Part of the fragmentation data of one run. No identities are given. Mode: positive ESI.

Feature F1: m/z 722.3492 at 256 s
{"mass": [73.0836, 177.1143, 188.0974, 271.1191, 272.1168, 543.1400, 678.1390, 678.6445, 704.3414, 722.3511], "rel_int": [315, 75, 93, 415, 304, 155, 45, 26, 266, 1000]}

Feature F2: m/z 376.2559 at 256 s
{"mass": [62.9805, 107.0855, 181.0438, 219.1198, 227.2021, 288.1956, 303.1689, 319.1663, 361.1454, 376.2550], "rel_int": [72, 101, 103, 67, 40, 44, 55, 120, 53, 1000]}

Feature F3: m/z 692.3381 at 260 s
{"mass": [177.1121, 270.8434, 308.1473, 323.0583, 533.1533, 554.3340, 619.0452, 646.7654, 679.4067, 692.3352], "rel_int": [158, 40, 144, 105, 103, 128, 67, 115, 119, 1000]}

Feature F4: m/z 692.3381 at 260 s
{"mass": [89.0586, 301.2717, 356.0662, 421.1980, 517.2422, 523.5922, 562.2341, 643.2986, 675.3276, 692.3298], "rel_int": [1000, 159, 320, 96, 541, 219, 250, 722, 223, 209]}

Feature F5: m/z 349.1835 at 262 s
{"mass": [67.0169, 84.9618, 107.0857, 178.0980, 199.1500, 203.1666, 267.1678, 281.0274, 333.1845, 349.1837], "rel_int": [226, 180, 152, 377, 113, 173, 215, 280, 129, 1000]}

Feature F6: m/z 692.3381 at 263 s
{"mass": [133.0833, 177.1093, 271.1182, 345.1950, 480.2776, 594.3779, 608.0743, 650.1718, 679.4060, 692.3409], "rel_int": [256, 288, 47, 235, 35, 38, 99, 76, 68, 1000]}

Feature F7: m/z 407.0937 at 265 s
{"mass": [195.1226, 215.0340, 215.7787, 217.0465, 349.1420, 351.2949, 407.0945], "rel_int": [194, 24, 58, 78, 71, 63, 1000]}

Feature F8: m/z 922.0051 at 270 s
{"mass": [166.0274, 321.9247, 431.9453, 545.9489, 565.9556, 654.1925, 677.8859, 677.9771, 789.9840, 922.0070], "rel_int": [277, 196, 238, 250, 231, 193, 135, 192, 339, 1000]}

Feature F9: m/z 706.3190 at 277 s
{"mass": [89.0601, 103.0401, 133.0873, 250.8992, 294.1743, 371.9748, 662.0392, 668.9045, 684.4122, 706.3190], "rel_int": [67, 99, 42, 84, 78, 62, 61, 64, 13, 1000]}

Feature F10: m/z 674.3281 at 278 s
{"mass": [96.9257, 118.0933, 256.1951, 444.2930, 470.0966, 475.2062, 485.2927, 610.9875, 658.3499, 674.3283], "rel_int": [113, 182, 110, 117, 104, 195, 63, 66, 32, 1000]}

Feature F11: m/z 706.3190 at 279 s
{"mass": [101.0145, 133.0868, 271.1182, 407.0960, 570.9701, 589.3899, 676.1226, 690.4475, 706.3203], "rel_int": [101, 84, 56, 10, 137, 25, 31, 6, 1000]}

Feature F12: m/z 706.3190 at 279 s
{"mass": [89.0587, 184.0714, 271.1128, 423.0549, 595.9126, 596.2429, 688.3185, 690.2477, 690.3130, 706.3146], "rel_int": [312, 266, 162, 175, 146, 305, 114, 201, 129, 1000]}

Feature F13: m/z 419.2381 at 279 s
{"mass": [339.1782, 351.1566, 373.1638, 392.1894, 401.1801, 401.7650, 419.2394], "rel_int": [138, 79, 71, 31, 186, 25, 1000]}

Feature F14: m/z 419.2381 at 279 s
{"mass": [96.9283, 128.0617, 133.0636, 211.1142, 233.0587, 311.1674], "rel_int": [272, 621, 1000, 457, 169, 508]}

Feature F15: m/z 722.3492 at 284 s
{"mass": [184.0771, 217.1908, 271.1125, 546.2393, 640.0751, 678.7098, 707.9163, 708.1624, 708.3492, 722.3476], "rel_int": [35, 25, 27, 51, 41, 120, 56, 105, 47, 1000]}

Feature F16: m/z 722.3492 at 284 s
{"mass": [87.0435, 90.0614, 271.1224, 406.1590, 603.1960, 676.3484, 679.3445, 722.3452], "rel_int": [192, 154, 210, 115, 108, 68, 125, 1000]}

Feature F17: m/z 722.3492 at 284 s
{"mass": [89.0619, 367.1910, 388.2097, 391.4536, 410.1804, 410.2162, 452.1427, 704.3411, 722.3493], "rel_int": [83, 124, 112, 36, 43, 52, 123, 129, 1000]}

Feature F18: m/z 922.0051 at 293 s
{"mass": [229.9226, 607.9700, 857.0585, 859.3746, 878.3629, 922.0097], "rel_int": [109, 57, 39, 67, 186, 1000]}

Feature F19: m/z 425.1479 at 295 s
{"mass": [87.0417, 149.0785, 261.0251, 261.0547, 325.0873, 327.1944, 337.0414, 371.8090, 409.1620, 425.1480], "rel_int": [52, 114, 65, 32, 32, 54, 32, 11, 30, 1000]}

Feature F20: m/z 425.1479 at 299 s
{"mass": [58.0723, 84.9134, 105.0708, 239.1242, 339.1244, 425.1472], "rel_int": [284, 92, 104, 45, 53, 1000]}

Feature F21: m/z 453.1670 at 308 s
{"mass": [56.9629, 83.0504, 98.9746, 119.0856, 133.0626, 137.0587, 145.0079, 301.0861, 321.8163], "rel_int": [304, 97, 136, 1000, 207, 137, 83, 131, 63]}

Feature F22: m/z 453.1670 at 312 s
{"mass": [81.0318, 127.1095, 133.0653, 146.0951, 223.0930, 268.2138, 322.1651, 373.1102, 397.0913, 453.1655], "rel_int": [24, 32, 25, 22, 25, 20, 24, 7, 14, 1000]}

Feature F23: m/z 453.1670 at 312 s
{"mass": [105.0699, 119.0843, 133.0640, 142.1574, 169.1408, 176.8883, 193.0811, 290.1457], "rel_int": [721, 621, 490, 491, 883, 1000, 256, 398]}

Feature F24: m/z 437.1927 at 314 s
{"mass": [89.0589, 146.9860, 161.1077, 184.0729, 303.1177, 309.1457, 437.1920], "rel_int": [211, 57, 80, 113, 104, 26, 1000]}

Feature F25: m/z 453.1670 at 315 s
{"mass": [55.0563, 127.1103, 146.0937, 151.0331, 277.1364, 278.1438, 285.1243, 308.8132, 313.1284, 399.2197], "rel_int": [219, 433, 1000, 271, 454, 280, 197, 247, 547, 294]}

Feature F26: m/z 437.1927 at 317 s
{"mass": [74.0579, 81.0687, 89.0593, 159.1151, 175.1206, 223.1425, 289.0815, 304.1205, 331.8217, 437.1968], "rel_int": [298, 526, 617, 258, 615, 404, 266, 497, 389, 1000]}

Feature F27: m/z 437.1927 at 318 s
{"mass": [55.0553, 73.0266, 107.0843, 124.9987, 144.0940, 249.1610, 266.1758, 322.1333, 353.7937, 437.1882], "rel_int": [565, 582, 499, 785, 339, 297, 330, 395, 297, 1000]}

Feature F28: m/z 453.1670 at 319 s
{"mass": [82.0719, 89.0617, 127.1104, 176.1263, 279.2285, 395.1479, 408.1696, 413.2133, 414.1757, 453.1669], "rel_int": [62, 37, 118, 39, 48, 74, 51, 91, 50, 1000]}

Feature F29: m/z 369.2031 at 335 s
{"mass": [89.0606, 141.0667, 233.1172, 237.8129, 253.0981, 277.0957, 295.1687, 351.1619, 354.2124, 369.2027], "rel_int": [117, 76, 57, 36, 67, 40, 53, 46, 42, 1000]}

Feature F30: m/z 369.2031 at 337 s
{"mass": [73.0272, 81.0016, 146.8642, 149.1304, 163.0592, 183.1181, 185.0966, 199.1072, 213.1230, 369.2007], "rel_int": [956, 676, 499, 909, 1000, 754, 636, 544, 973, 495]}

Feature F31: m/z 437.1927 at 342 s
{"mass": [64.9853, 67.0528, 95.0864, 98.0724, 103.0366, 133.0631, 139.0466, 184.0744, 237.1660, 265.1929], "rel_int": [321, 569, 333, 586, 327, 728, 429, 1000, 521, 383]}

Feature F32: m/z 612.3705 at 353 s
{"mass": [99.0436, 123.0780, 133.0835, 270.2779, 432.3043, 465.1844, 472.2791, 569.3433, 598.4260, 612.3719], "rel_int": [79, 46, 40, 42, 16, 98, 16, 19, 15, 1000]}

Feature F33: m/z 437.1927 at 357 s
{"mass": [64.9764, 89.0585, 136.0852, 267.1519, 355.1541, 373.1772, 398.2007, 420.1453, 423.3264, 437.1925], "rel_int": [16, 13, 9, 23, 21, 15, 47, 16, 18, 1000]}

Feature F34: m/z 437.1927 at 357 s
{"mass": [67.0152, 72.0801, 85.0992, 203.8269, 259.0836, 303.1244, 352.3522], "rel_int": [262, 1000, 90, 547, 160, 334, 422]}

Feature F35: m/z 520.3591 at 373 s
{"mass": [89.0592, 133.0847, 177.1112, 184.0731, 417.2986, 418.3000, 433.2949, 436.2944, 503.3011, 520.3585], "rel_int": [298, 251, 218, 154, 736, 176, 425, 113, 136, 1000]}

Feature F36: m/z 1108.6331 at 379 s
{"mass": [594.2853, 679.3341, 748.3563, 764.4361, 892.4386, 992.5109, 1044.3865, 1108.6288], "rel_int": [110, 18, 212, 25, 78, 183, 16, 1000]}

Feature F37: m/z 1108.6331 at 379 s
{"mass": [58.0646, 127.0424, 253.1170, 338.1680, 466.2298, 594.2833, 651.3447, 679.3423, 680.3431, 764.3926], "rel_int": [648, 494, 500, 346, 582, 431, 620, 1000, 624, 531]}

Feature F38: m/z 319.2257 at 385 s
{"mass": [70.0670, 99.0792, 123.1149, 149.0941, 165.1290, 177.1254, 213.1618, 256.2068, 273.2180, 319.2286], "rel_int": [346, 260, 250, 357, 343, 226, 246, 238, 635, 1000]}

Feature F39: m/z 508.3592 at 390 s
{"mass": [67.0527, 71.0840, 101.0669, 110.1056, 141.1124, 237.1193, 368.2141, 421.2918, 422.2972, 445.2787], "rel_int": [161, 218, 207, 171, 247, 225, 169, 1000, 272, 217]}

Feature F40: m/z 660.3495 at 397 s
{"mass": [72.0803, 101.0692, 160.1022, 214.2098, 217.1924, 294.1788, 410.2025, 542.3256, 574.2604, 660.3478], "rel_int": [167, 49, 24, 85, 75, 43, 52, 48, 25, 1000]}

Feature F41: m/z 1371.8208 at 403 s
{"mass": [1371.8220], "rel_int": [1000]}

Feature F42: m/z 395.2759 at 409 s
{"mass": [57.0687, 79.0525, 84.0447, 85.0842, 119.0878, 179.0679], "rel_int": [924, 750, 1000, 667, 497, 568]}

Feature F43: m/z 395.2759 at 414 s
{"mass": [55.0541, 57.0675, 69.0719, 83.0504, 119.0836, 185.1064, 268.1167, 306.2079, 313.1865, 333.1483], "rel_int": [512, 255, 211, 416, 962, 1000, 113, 284, 248, 325]}

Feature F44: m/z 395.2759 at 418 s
{"mass": [83.0874, 132.1003, 199.0731, 230.8346, 247.2408, 287.1464, 337.1188, 353.1779, 358.1608, 395.2770], "rel_int": [48, 107, 26, 35, 96, 28, 43, 61, 34, 1000]}

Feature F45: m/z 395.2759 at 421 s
{"mass": [58.0653, 111.0414, 155.0692, 189.1620, 220.2167, 271.1526, 356.8657, 357.1613, 376.9284, 395.2762], "rel_int": [130, 52, 39, 26, 12, 29, 17, 49, 11, 1000]}

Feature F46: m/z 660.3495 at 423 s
{"mass": [89.0594, 133.0834, 134.0898, 257.2475, 265.1605, 304.2815, 539.3469, 579.2983, 601.3489, 660.3475], "rel_int": [262, 60, 69, 70, 109, 70, 63, 107, 165, 1000]}

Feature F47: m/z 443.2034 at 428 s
{"mass": [57.0702, 73.0267, 272.1271, 321.2208, 323.2531, 351.9005, 358.3144, 365.1389, 378.0601, 443.2046], "rel_int": [114, 123, 61, 109, 52, 148, 117, 71, 93, 1000]}

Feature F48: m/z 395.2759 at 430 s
{"mass": [95.0489, 120.0883, 130.0686, 151.0690, 192.1481, 270.1583, 299.1765, 309.1794, 351.1382, 395.2746], "rel_int": [123, 55, 79, 76, 135, 57, 17, 17, 11, 1000]}

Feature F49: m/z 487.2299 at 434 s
{"mass": [58.0653, 75.0996, 81.0684, 94.9986, 110.9940, 131.0377, 142.9371, 169.0047, 185.0391, 384.7929], "rel_int": [385, 124, 332, 104, 72, 179, 1000, 234, 74, 57]}

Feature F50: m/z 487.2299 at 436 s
{"mass": [89.0598, 96.9967, 125.9338, 142.9385, 197.8717, 199.1494, 221.0736], "rel_int": [878, 311, 177, 1000, 231, 736, 50]}

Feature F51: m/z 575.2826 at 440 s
{"mass": [59.0496, 104.9921, 131.0046, 142.9372, 151.0369, 193.0462, 259.0846, 427.2964, 455.3288, 471.3288], "rel_int": [203, 148, 111, 1000, 91, 94, 103, 116, 186, 239]}

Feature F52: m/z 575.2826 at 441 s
{"mass": [58.0645, 103.0389, 133.0835, 177.1134, 324.2317, 375.8340, 455.3260, 456.3354, 561.3011, 575.2821], "rel_int": [16, 16, 18, 15, 13, 14, 12, 22, 14, 1000]}

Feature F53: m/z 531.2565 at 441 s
{"mass": [89.0587, 103.0363, 133.0870, 142.9381, 147.0629, 177.1124, 329.0504, 467.2068, 473.3405, 531.2564], "rel_int": [47, 24, 21, 26, 37, 40, 21, 33, 24, 1000]}

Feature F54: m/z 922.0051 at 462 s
{"mass": [250.1367, 533.2582, 548.8412, 633.1928, 750.5132, 785.6033, 830.3386, 848.9890, 868.1977, 922.0072], "rel_int": [129, 42, 49, 58, 63, 39, 99, 43, 34, 1000]}

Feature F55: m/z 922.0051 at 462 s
{"mass": [79.9884, 117.0887, 184.0736, 225.1486, 283.0160, 674.5975, 675.9728, 739.5963, 856.9941, 922.0102], "rel_int": [85, 142, 97, 78, 92, 151, 135, 71, 161, 1000]}

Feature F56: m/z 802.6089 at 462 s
{"mass": [184.0703, 198.0873, 415.2554, 429.2467, 617.6045, 621.4684, 645.4702, 744.4993, 802.6144], "rel_int": [1000, 125, 258, 371, 65, 55, 182, 260, 697]}

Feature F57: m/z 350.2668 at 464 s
{"mass": [87.0465, 133.0976, 209.0430, 209.0982, 272.1818, 304.2581, 335.2939, 350.2658], "rel_int": [466, 1000, 192, 51, 343, 646, 493, 557]}

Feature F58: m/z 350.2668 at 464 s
{"mass": [58.9601, 79.0526, 81.0673, 147.0791, 156.0855, 159.1135, 160.0072, 174.9795, 175.0004, 198.1394], "rel_int": [1000, 492, 120, 251, 132, 680, 328, 117, 42, 152]}

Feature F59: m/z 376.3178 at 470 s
{"mass": [102.0687, 153.1250, 165.1244, 277.1826, 282.1950, 319.1356, 337.2073, 350.7216, 359.1792, 376.3181], "rel_int": [113, 81, 20, 22, 10, 34, 62, 42, 126, 1000]}

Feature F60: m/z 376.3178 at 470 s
{"mass": [55.0527, 87.0435, 116.0531, 125.0734, 253.0622, 266.1440, 332.1850, 339.1631], "rel_int": [742, 552, 1000, 240, 532, 382, 340, 485]}

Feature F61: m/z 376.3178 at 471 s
{"mass": [71.0854, 81.0681, 215.0269, 236.2419, 339.1745, 343.2202, 376.3169], "rel_int": [134, 19, 19, 12, 24, 77, 1000]}

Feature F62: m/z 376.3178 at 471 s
{"mass": [95.0830, 142.0792, 209.0581, 210.1279, 212.1489, 247.0793, 297.1803], "rel_int": [943, 295, 84, 294, 604, 260, 1000]}

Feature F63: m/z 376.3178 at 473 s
{"mass": [80.9515, 89.0600, 121.0873, 140.0354, 177.1053, 263.8732, 272.9626, 319.1607, 339.1711, 376.3185], "rel_int": [55, 44, 58, 124, 47, 95, 87, 57, 47, 1000]}

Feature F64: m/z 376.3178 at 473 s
{"mass": [57.0729, 94.0766, 110.0148, 117.0678, 234.1328, 295.7063], "rel_int": [548, 471, 324, 685, 1000, 45]}

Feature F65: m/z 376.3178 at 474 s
{"mass": [165.1275, 193.1196, 277.2173, 302.1836, 314.2053, 333.2404, 347.2574, 358.1791, 360.2348, 376.3154], "rel_int": [78, 198, 70, 120, 205, 198, 91, 87, 133, 1000]}

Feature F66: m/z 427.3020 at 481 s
{"mass": [103.0372, 110.1024, 161.1304, 175.0947, 209.1334, 230.1508, 393.1743, 409.1383, 421.3301, 427.3016], "rel_int": [35, 32, 48, 38, 11, 27, 10, 40, 93, 1000]}

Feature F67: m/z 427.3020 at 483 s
{"mass": [133.0875, 165.0889, 250.1868, 349.1809, 359.1538, 361.1587, 363.0645, 365.1718, 365.2979, 427.3027], "rel_int": [113, 166, 71, 157, 32, 87, 88, 46, 43, 1000]}

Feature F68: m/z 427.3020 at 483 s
{"mass": [57.0336, 57.0703, 59.0731, 81.0674, 87.0434], "rel_int": [695, 427, 1000, 342, 458]}

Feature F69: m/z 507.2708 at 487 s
{"mass": [55.0541, 111.0894, 144.0854, 184.0723, 211.1484, 353.2124, 394.1548, 425.1234, 429.1656, 507.2706], "rel_int": [205, 134, 102, 109, 29, 145, 177, 151, 253, 1000]}

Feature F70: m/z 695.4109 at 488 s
{"mass": [98.0711, 166.0630, 170.0506, 183.0650, 300.1634, 301.1756, 357.2026, 444.2413, 622.3362, 695.4062], "rel_int": [707, 1000, 528, 795, 606, 555, 446, 416, 699, 632]}

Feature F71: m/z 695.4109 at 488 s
{"mass": [133.0860, 177.1103, 184.0711, 259.1738, 309.1940, 619.0323, 619.4619, 663.4783, 689.4708, 695.4109], "rel_int": [100, 50, 65, 43, 39, 78, 44, 54, 66, 1000]}

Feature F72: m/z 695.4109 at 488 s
{"mass": [89.0598, 283.1640, 302.1769, 311.2947, 387.8066, 417.2201, 418.2253, 443.2405, 444.2482, 695.4116], "rel_int": [139, 98, 81, 69, 80, 90, 57, 139, 78, 1000]}

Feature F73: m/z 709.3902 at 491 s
{"mass": [81.0335, 95.0844, 103.0362, 119.1265, 133.0846, 134.0877, 157.0979, 211.1313, 229.1428, 467.3728], "rel_int": [1000, 798, 326, 374, 653, 453, 295, 308, 273, 300]}

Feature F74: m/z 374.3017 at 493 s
{"mass": [71.0485, 93.0680, 114.9850, 128.0801, 143.1064, 247.1604, 330.2124, 357.2975, 358.3026, 374.3011], "rel_int": [122, 110, 84, 197, 66, 93, 91, 122, 73, 1000]}

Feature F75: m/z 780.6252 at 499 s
{"mass": [72.0801, 168.0777, 169.0738, 184.0725, 427.2418, 583.4103, 702.5344, 703.4258, 776.0197, 780.6306], "rel_int": [426, 1000, 288, 570, 230, 51, 190, 56, 134, 633]}

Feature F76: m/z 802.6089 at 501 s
{"mass": [133.0831, 184.0728, 563.5445, 567.2950, 617.5682, 620.5591, 661.4645, 752.4552, 756.0846, 802.6144], "rel_int": [73, 1000, 231, 96, 213, 67, 212, 119, 107, 805]}

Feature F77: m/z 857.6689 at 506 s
{"mass": [113.1319, 271.2833, 619.3997, 731.3245, 793.4071, 799.5964, 800.6069, 801.5909, 848.7628, 857.6643], "rel_int": [207, 247, 123, 290, 232, 286, 227, 110, 143, 1000]}

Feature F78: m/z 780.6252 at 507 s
{"mass": [168.0776, 267.1560, 717.0269, 739.4626, 780.6249], "rel_int": [839, 96, 135, 203, 1000]}

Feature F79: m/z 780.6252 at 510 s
{"mass": [168.0762, 184.0728, 238.1046, 355.2231, 438.2492, 597.5167, 687.4416, 723.5251, 748.9703, 780.6239], "rel_int": [384, 123, 129, 56, 211, 72, 195, 39, 76, 1000]}

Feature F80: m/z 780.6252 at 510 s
{"mass": [57.0706, 59.0480, 109.1023, 120.9660, 168.0777, 169.0803, 313.1608, 600.5667, 723.5330, 759.3984], "rel_int": [84, 77, 104, 64, 1000, 79, 60, 61, 193, 81]}

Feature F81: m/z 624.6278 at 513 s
{"mass": [135.0793, 184.0709, 311.2951, 341.3648, 415.2498, 450.2259, 489.3124, 491.2823, 609.3051, 624.6254], "rel_int": [167, 125, 85, 84, 65, 102, 77, 178, 81, 1000]}

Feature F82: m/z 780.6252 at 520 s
{"mass": [137.0957, 168.0781, 597.5135, 599.5317, 607.3843, 641.5445, 734.5001, 741.5065, 743.9762, 780.6255], "rel_int": [206, 1000, 120, 232, 51, 89, 120, 66, 49, 776]}

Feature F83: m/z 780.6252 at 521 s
{"mass": [150.0652, 168.0772, 169.0853, 553.8098, 599.5314, 732.5037, 762.5088, 764.5834, 774.4576, 780.6240], "rel_int": [109, 1000, 126, 134, 193, 59, 73, 72, 167, 977]}

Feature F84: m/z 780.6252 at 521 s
{"mass": [57.0342, 71.0843, 146.9789, 150.0659, 168.0773, 169.0823, 184.0732, 185.0722, 295.2166, 724.5485], "rel_int": [70, 63, 65, 140, 1000, 91, 103, 66, 56, 52]}

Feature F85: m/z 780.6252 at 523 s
{"mass": [109.0057, 141.0903, 168.0774, 599.5320, 618.5380, 668.3022, 723.5329, 742.5133, 773.5560, 780.6238], "rel_int": [246, 192, 959, 70, 76, 68, 81, 146, 176, 1000]}

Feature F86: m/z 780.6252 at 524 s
{"mass": [58.0642, 168.0766, 580.1127, 599.5408, 624.4046, 657.4975, 702.7115, 743.9834, 780.6264], "rel_int": [109, 1000, 88, 64, 102, 54, 96, 42, 521]}

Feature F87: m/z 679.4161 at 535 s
{"mass": [58.0657, 135.0993, 212.2028, 217.1899, 231.2075, 411.3138, 426.3061, 561.3525, 651.3790, 679.4163], "rel_int": [57, 37, 28, 22, 18, 15, 19, 16, 14, 1000]}

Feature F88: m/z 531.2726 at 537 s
{"mass": [119.0848, 120.0880, 133.0637], "rel_int": [1000, 139, 153]}

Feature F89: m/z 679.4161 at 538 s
{"mass": [231.1242, 231.2021, 305.7508, 309.1904, 326.2278, 348.2238, 444.2523, 553.3422, 577.4212, 679.4160], "rel_int": [34, 105, 50, 35, 75, 101, 85, 42, 60, 1000]}

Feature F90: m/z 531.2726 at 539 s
{"mass": [83.0482, 119.0852, 120.0877, 133.0639], "rel_int": [75, 1000, 142, 122]}

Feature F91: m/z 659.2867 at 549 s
{"mass": [89.0584, 659.2869], "rel_int": [8, 1000]}

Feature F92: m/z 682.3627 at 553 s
{"mass": [57.0696, 71.0877, 83.0484, 85.0994, 143.1240, 175.0142, 251.0442, 337.0218, 337.7571, 469.1100], "rel_int": [1000, 251, 934, 242, 164, 119, 131, 580, 125, 98]}

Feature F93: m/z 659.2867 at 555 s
{"mass": [70.0658, 90.0613, 125.0935, 177.1126, 271.2838, 302.6800, 339.1180, 349.2373, 603.3837, 659.2872], "rel_int": [172, 46, 53, 97, 89, 81, 26, 51, 24, 1000]}

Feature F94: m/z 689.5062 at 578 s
{"mass": [69.0683, 79.0531, 155.1052, 177.0595, 211.1030, 403.2904, 404.2928, 405.2922, 673.0444, 689.5067], "rel_int": [224, 183, 214, 157, 70, 1000, 301, 211, 89, 1000]}

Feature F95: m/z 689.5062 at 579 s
{"mass": [203.0228, 281.1946, 296.2983, 403.2940, 404.2904, 496.2555, 595.4289, 613.3345, 689.5063], "rel_int": [19, 36, 24, 100, 11, 43, 10, 26, 1000]}

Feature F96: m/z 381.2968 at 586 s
{"mass": [97.0680, 137.1343, 381.3005], "rel_int": [101, 64, 1000]}

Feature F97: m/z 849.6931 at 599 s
{"mass": [184.0726, 185.0754, 849.6903], "rel_int": [1000, 105, 283]}

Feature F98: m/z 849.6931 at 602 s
{"mass": [98.9826, 184.0736, 185.0747, 849.6902], "rel_int": [43, 1000, 47, 365]}

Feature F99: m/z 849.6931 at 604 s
{"mass": [86.0963, 184.0734, 185.0774, 849.6880], "rel_int": [45, 1000, 55, 325]}

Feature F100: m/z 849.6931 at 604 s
{"mass": [184.0730, 185.0761, 849.6916], "rel_int": [1000, 58, 268]}

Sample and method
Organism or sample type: Tolypocladium inflatum
Instrument: 6545 Q-TOF LC/MS
Preparation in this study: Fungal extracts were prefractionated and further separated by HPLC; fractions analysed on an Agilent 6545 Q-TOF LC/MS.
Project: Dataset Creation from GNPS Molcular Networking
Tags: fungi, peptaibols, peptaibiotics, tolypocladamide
